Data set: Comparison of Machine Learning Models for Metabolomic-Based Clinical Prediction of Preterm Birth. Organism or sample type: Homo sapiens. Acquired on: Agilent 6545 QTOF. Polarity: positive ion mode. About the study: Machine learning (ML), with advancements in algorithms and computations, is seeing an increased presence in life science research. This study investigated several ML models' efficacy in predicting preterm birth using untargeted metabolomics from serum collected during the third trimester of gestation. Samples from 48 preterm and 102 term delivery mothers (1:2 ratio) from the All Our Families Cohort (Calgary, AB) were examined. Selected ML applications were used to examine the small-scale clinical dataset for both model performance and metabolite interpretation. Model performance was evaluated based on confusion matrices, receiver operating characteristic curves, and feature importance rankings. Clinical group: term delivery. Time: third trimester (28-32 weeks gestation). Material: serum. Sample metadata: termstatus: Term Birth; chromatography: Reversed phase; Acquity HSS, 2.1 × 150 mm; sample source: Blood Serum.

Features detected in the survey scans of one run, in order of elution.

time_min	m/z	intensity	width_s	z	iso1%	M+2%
4.26	463.529	7.7e2	4	3	70	-
4.26	136.562	6.3e2	5	-	-	-
4.26	767.429	2.3e3	6	1	38	-
4.26	229.104	1.6e3	11	-	-	-
4.26	347.898	7.6e2	3	-	-	-
4.27	670.376	7.9e2	8	1	42	-
4.27	635.350	7.8e2	6	1	51	-
4.27	686.806	6.5e2	3	2	61	-
4.27	450.880	5.0e2	4	3	94	-
4.27	765.415	4.4e2	12	-	-	-
4.27	555.312	4.3e2	9	-	-	-
4.27	632.300	1.6e3	4	2	64	-
4.27	303.155	1.4e3	4	1	20	-
4.27	203.138	8.9e2	3	-	-	-
4.27	361.152	8.8e2	4	-	-	-
4.28	169.085	1.1e3	7	-	-	-
4.28	231.059	4.1e2	5	-	-	-
4.28	186.149	2.8e3	3	-	-	-
4.28	177.052	1.0e3	4	-	-	-
4.28	179.154	8.3e2	3	-	-	-
4.28	162.127	5.3e2	4	-	-	-
4.28	297.189	4.7e2	3	-	-	-
4.29	227.088	1.2e3	5	-	-	-
4.29	208.094	8.7e2	3	-	-	-
4.29	314.216	6.5e2	3	-	-	-
4.29	205.083	4.5e2	15	-	-	-
4.29	208.130	4.3e2	2	-	-	-
4.29	372.219	4.1e2	7	-	-	-
4.30	191.068	2.5e3	4	-	-	-
4.30	705.392	7.7e2	9	-	-	-
4.30	215.023	6.8e2	4	-	-	-
4.30	109.064	4.3e2	6	-	-	-
4.30	273.130	4.0e2	3	-	-	-
4.30	238.180	2.2e3	3	1	20	-
4.30	194.115	1.6e3	3	-	-	-
4.30	135.080	1.4e3	3	-	-	-
4.30	254.175	5.0e2	2	-	-	-
4.31	224.126	1.3e3	5	-	-	-
4.31	737.418	1.0e3	12	1	38	-
4.31	432.278	8.0e2	3	-	-	-
4.31	764.436	7.2e2	19	-	-	-
4.31	552.313	6.3e2	5	-	-	-
4.31	210.044	5.9e2	5	-	-	-
4.32	363.197	2.5e3	4	-	-	-
4.32	243.120	6.0e2	11	-	-	-
4.32	816.460	4.7e2	13	-	-	-
4.33	878.497	1.4e3	9	1	52	-
4.33	456.248	7.4e2	3	-	-	-
4.33	125.071	6.9e2	4	-	-	-
4.33	450.742	4.3e2	10	-	-	-
4.33	165.102	8.2e2	3	-	-	-
4.33	386.204	8.1e2	4	-	-	-
4.33	198.047	6.0e2	4	-	-	-
4.33	734.833	4.9e2	4	-	-	-
4.33	364.201	4.1e2	3	-	-	-
4.34	196.050	2.0e3	4	-	-	-
4.35	501.872	1.2e3	3	3	82	-
4.35	214.105	1.2e3	3	-	-	-
4.35	376.655	9.0e2	3	-	-	-
4.35	400.219	7.4e2	13	-	-	-
4.35	376.906	6.9e2	4	-	-	-
4.35	489.222	1.2e3	4	3	76	-
4.35	263.149	1.1e3	3	-	-	-
4.35	744.320	9.4e2	3	2	70	-
4.35	781.443	5.1e2	15	-	-	-
4.35	456.252	5.1e2	2	-	-	-
4.35	746.419	4.1e2	4	-	-	-
4.36	247.141	1.0e3	3	-	-	-
4.36	283.114	7.7e2	6	-	-	-
4.36	441.738	7.2e2	11	2	72	-
4.36	419.756	7.1e2	13	-	-	-
4.36	763.434	1.6e3	17	-	-	-
4.37	139.075	1.3e3	6	-	-	-
4.37	114.091	9.9e2	4	-	-	-
4.38	303.140	1.6e3	6	-	-	-
4.38	166.122	2.0e3	3	-	-	-
4.38	498.275	4.3e2	19	-	-	-
4.38	333.150	4.2e2	4	-	-	-
4.38	427.753	3.9e2	11	-	-	-
4.39	207.063	9.1e2	21	-	-	-
4.39	246.022	6.5e2	3	-	-	-
4.39	451.213	5.9e2	3	-	-	-
4.40	179.067	4.5e2	12	-	-	-
4.40	293.083	1.5e3	4	-	-	-
4.40	161.057	5.2e2	6	-	-	-
4.40	555.302	4.4e2	5	-	-	-
4.41	235.070	9.8e2	3	-	-	-
4.41	521.256	4.3e2	3	-	-	-
4.41	506.277	7.6e2	17	-	-	-
4.41	109.101	6.7e2	6	-	-	-
4.41	377.177	5.3e2	4	-	-	-
4.41	150.091	5.0e2	5	-	-	-
4.42	497.271	1.6e3	18	2	51	-
4.42	231.089	7.4e2	3	-	-	-
4.42	110.008	4.2e2	15	-	-	-
4.42	230.084	4.1e2	3	-	-	-
4.42	183.101	9.9e2	4	-	-	-
4.42	169.120	9.7e2	3	-	-	-
4.43	971.555	1.6e3	14	1	51	-
4.43	477.305	1.4e3	9	1	24	-
4.43	252.066	7.3e2	3	-	-	-
4.43	303.166	6.5e2	13	-	-	-
4.43	609.790	5.5e2	3	-	-	-
4.43	69.070	5.1e2	3	-	-	-
4.44	225.073	1.3e3	7	-	-	-
4.44	394.167	6.4e2	4	-	-	-
4.44	516.758	5.1e2	3	2	68	-
4.44	989.564	5.0e2	16	1	67	-
4.44	528.289	4.6e2	14	-	-	-
4.44	279.120	4.0e2	2	-	-	-
4.45	263.115	1.3e3	2	3	38	-
4.45	248.125	1.1e3	3	-	-	-
4.45	171.099	9.6e2	4	-	-	-
4.45	242.149	6.3e2	4	-	-	-
4.45	486.280	4.7e2	12	2	64	-
4.45	746.419	4.2e2	4	-	-	-
4.45	253.153	4.0e2	2	-	-	-
4.46	347.159	5.8e2	3	-	-	-
4.46	506.778	4.3e2	13	-	-	-
4.46	193.083	1.9e3	5	-	-	-
4.46	285.130	1.2e3	4	-	-	-
4.47	258.131	1.1e3	7	-	-	-
4.47	257.980	8.0e2	6	-	-	-
4.47	455.261	2.2e3	5	-	-	-
4.47	251.088	1.0e3	4	-	-	-
4.47	257.098	1.0e3	4	-	-	-
4.47	207.099	9.9e2	8	-	-	-
4.47	475.290	6.9e2	14	-	-	-
4.47	222.110	6.0e2	4	-	-	-
4.47	212.118	5.2e2	4	-	-	-
4.47	848.486	5.1e2	31	-	-	-
4.48	874.502	9.4e2	18	-	-	-
4.48	514.305	6.4e2	12	-	-	-
4.48	476.303	6.3e2	4	-	-	-
4.48	254.174	4.1e2	3	-	-	-
4.48	255.119	1.1e3	9	-	-	-
4.49	407.223	1.2e3	4	-	-	-
4.49	341.216	6.8e2	3	-	-	-
4.49	286.200	6.0e2	2	-	-	-
4.49	126.091	4.7e2	4	-	-	-
4.49	475.791	4.4e2	10	-	-	-
4.49	358.242	2.4e3	3	1	19	-
4.49	185.128	5.0e2	3	-	-	-
4.50	179.067	1.2e3	4	-	-	-
4.51	156.081	1.8e3	4	-	-	-
4.51	175.074	1.4e3	3	-	-	-
4.51	120.081	6.5e2	5	-	-	-
4.52	530.824	6.7e2	11	-	-	-
4.52	258.242	5.2e2	3	-	-	-
4.52	123.091	5.2e2	33	-	-	-
4.52	541.814	4.4e2	12	-	-	-
4.53	818.476	2.4e3	8	1	41	-
4.53	552.806	1.5e3	12	2	72	-
4.53	608.841	1.0e3	13	-	-	-
4.53	172.097	5.0e2	4	-	-	-
4.53	191.029	6.4e2	3	-	-	-
4.53	221.078	5.6e2	12	-	-	-
4.53	101.059	4.4e2	6	-	-	-
4.53	616.342	4.0e2	22	-	-	-
4.54	513.303	2.6e3	12	-	-	-
4.54	192.099	2.0e3	3	-	-	-
4.54	229.105	1.8e3	5	-	-	-
4.54	567.326	6.9e2	10	-	-	-
4.54	511.287	5.9e2	20	-	-	-
4.54	186.112	5.3e2	4	-	-	-
4.54	344.193	4.8e2	5	-	-	-
4.54	583.824	4.5e2	13	-	-	-
4.54	560.807	4.0e2	18	-	-	-
4.54	985.569	5.9e2	18	-	-	-
4.55	561.811	8.0e2	12	2	72	-
4.55	166.086	7.6e2	4	-	-	-
4.55	170.118	6.7e2	5	-	-	-
4.55	617.846	5.9e2	13	2	52	-
4.55	131.001	4.1e2	14	-	-	-
4.56	608.340	1.8e3	15	-	-	-
4.56	129.091	6.3e2	6	-	-	-
4.56	875.503	5.3e2	24	-	-	-
4.56	248.125	1.8e3	4	-	-	-
4.56	210.110	1.5e3	3	-	-	-
4.56	253.140	1.0e3	4	-	-	-
4.56	269.098	9.0e2	3	-	-	-
4.56	476.267	5.5e2	13	-	-	-
4.56	986.570	4.2e2	21	-	-	-
4.56	568.817	4.2e2	9	2	69	-
4.56	560.315	4.2e2	13	-	-	-
4.56	181.084	4.0e2	13	-	-	-
4.56	531.325	4.0e2	12	-	-	-
4.57	386.203	1.5e3	4	-	-	-
4.57	588.373	1.1e3	5	-	-	-
4.57	617.345	8.7e2	12	1	35	-
4.57	294.690	8.5e2	4	-	-	-
4.57	639.358	5.3e2	15	2	78	-
4.57	224.127	8.9e2	4	-	-	-
4.57	111.080	5.6e2	8	-	-	-
4.57	313.663	5.4e2	5	-	-	-
4.58	566.329	1.6e3	13	-	-	-
4.58	249.109	5.9e2	5	-	-	-
4.58	504.279	5.4e2	16	2	59	-
4.58	559.814	5.4e2	16	-	-	-
4.58	358.209	1.3e3	4	-	-	-
